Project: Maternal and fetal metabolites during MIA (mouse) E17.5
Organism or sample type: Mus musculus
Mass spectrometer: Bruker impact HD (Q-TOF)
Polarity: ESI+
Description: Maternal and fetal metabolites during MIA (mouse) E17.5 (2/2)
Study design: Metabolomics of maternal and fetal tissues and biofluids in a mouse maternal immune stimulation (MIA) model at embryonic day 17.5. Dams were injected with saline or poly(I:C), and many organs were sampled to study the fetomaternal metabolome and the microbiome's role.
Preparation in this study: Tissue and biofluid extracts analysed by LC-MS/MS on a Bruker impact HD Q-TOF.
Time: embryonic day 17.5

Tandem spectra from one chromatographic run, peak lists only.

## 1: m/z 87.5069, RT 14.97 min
m=74.9390;h=100 | m=79.0031;h=100 | m=79.9419;h=69

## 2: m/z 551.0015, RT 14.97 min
m=95.0130;h=6 | m=115.9607;h=17 | m=133.9686;h=13 | m=184.9521;h=4 | m=454.9280;h=6 | m=525.9962;h=13 | m=526.9936;h=100 | m=527.4937;h=21 | m=527.9974;h=10 | m=529.4934;h=5 | m=537.5103;h=9 | m=538.5019;h=83 | m=539.0034;h=37 | m=539.5060;h=17

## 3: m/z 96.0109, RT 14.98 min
m=78.0004;h=14 | m=86.0072;h=35 | m=87.0046;h=100 | m=94.0687;h=4 | m=96.0104;h=51

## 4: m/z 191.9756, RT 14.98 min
m=88.9540;h=14 | m=90.9490;h=13 | m=105.9634;h=10 | m=108.9606;h=12 | m=130.9619;h=10 | m=131.0042;h=14 | m=132.9599;h=15 | m=144.9621;h=11 | m=146.9737;h=14 | m=148.9829;h=33 | m=149.9606;h=15 | m=150.9353;h=17 | m=150.9691;h=32 | m=153.9810;h=18 | m=162.9872;h=21 | m=164.9847;h=100 | m=167.9709;h=10 | m=168.9521;h=17 | m=170.9742;h=15 | m=171.9897;h=20 | m=173.9874;h=10 | m=186.9547;h=10

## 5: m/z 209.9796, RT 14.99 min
m=84.9601;h=100 | m=90.9027;h=24 | m=100.9926;h=10 | m=124.9774;h=8 | m=125.9852;h=40 | m=128.9461;h=9 | m=131.9337;h=15 | m=131.9733;h=16 | m=143.9961;h=32 | m=145.9955;h=11 | m=147.9435;h=9 | m=148.9710;h=8 | m=162.0038;h=11 | m=167.0113;h=17 | m=168.9779;h=8 | m=171.9665;h=11 | m=177.9869;h=9 | m=179.9372;h=15 | m=187.9950;h=11 | m=188.0227;h=9 | m=188.9237;h=18 | m=189.0015;h=11

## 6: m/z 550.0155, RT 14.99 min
m=74.9338;h=11 | m=113.9655;h=5 | m=115.9593;h=17 | m=133.9702;h=17 | m=229.9225;h=6 | m=247.9290;h=9 | m=256.9659;h=4 | m=321.9307;h=6 | m=433.9489;h=5 | m=518.0022;h=4 | m=523.9508;h=5 | m=525.9991;h=6 | m=526.9942;h=100 | m=527.4947;h=32 | m=527.9993;h=19 | m=528.5031;h=4 | m=537.0042;h=8 | m=538.5057;h=8

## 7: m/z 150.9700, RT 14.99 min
m=86.9326;h=12 | m=91.0558;h=17 | m=100.9436;h=8 | m=102.9476;h=9 | m=108.9611;h=24 | m=110.9753;h=9 | m=113.9654;h=16 | m=123.9678;h=11 | m=126.9723;h=100 | m=127.9726;h=23 | m=128.9886;h=17 | m=129.9502;h=12 | m=130.9628;h=9 | m=131.9728;h=14 | m=132.9578;h=21 | m=139.9606;h=12 | m=140.9531;h=91 | m=142.9440;h=12 | m=143.9706;h=8 | m=144.9865;h=15 | m=147.0021;h=16 | m=148.9780;h=22

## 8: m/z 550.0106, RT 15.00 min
m=115.9606;h=11 | m=133.9698;h=11 | m=525.9976;h=11 | m=526.5024;h=9 | m=526.9937;h=100 | m=527.4926;h=19 | m=528.0067;h=7 | m=537.5043;h=7 | m=538.5024;h=93 | m=539.0060;h=31 | m=539.5026;h=14

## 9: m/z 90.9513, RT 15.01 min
m=77.9999;h=13 | m=87.0054;h=100 | m=90.9486;h=11

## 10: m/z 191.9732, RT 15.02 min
m=97.9674;h=18 | m=121.9681;h=15 | m=132.9605;h=48 | m=133.9639;h=12 | m=140.9543;h=11 | m=142.9569;h=11 | m=146.9760;h=24 | m=148.9742;h=22 | m=148.9893;h=29 | m=149.0121;h=12 | m=149.9621;h=27 | m=150.9693;h=35 | m=153.9831;h=9 | m=162.9917;h=16 | m=164.9857;h=100 | m=167.9677;h=16 | m=171.9890;h=42 | m=173.9613;h=12 | m=173.9876;h=23 | m=174.9821;h=18 | m=189.9771;h=10 | m=191.9703;h=12

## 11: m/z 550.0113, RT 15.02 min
m=115.9604;h=16 | m=133.9713;h=17 | m=525.9995;h=7 | m=526.5000;h=6 | m=526.9977;h=100 | m=527.4943;h=22 | m=527.9395;h=4 | m=538.5052;h=88 | m=539.0063;h=21 | m=539.5068;h=12 | m=540.0057;h=5
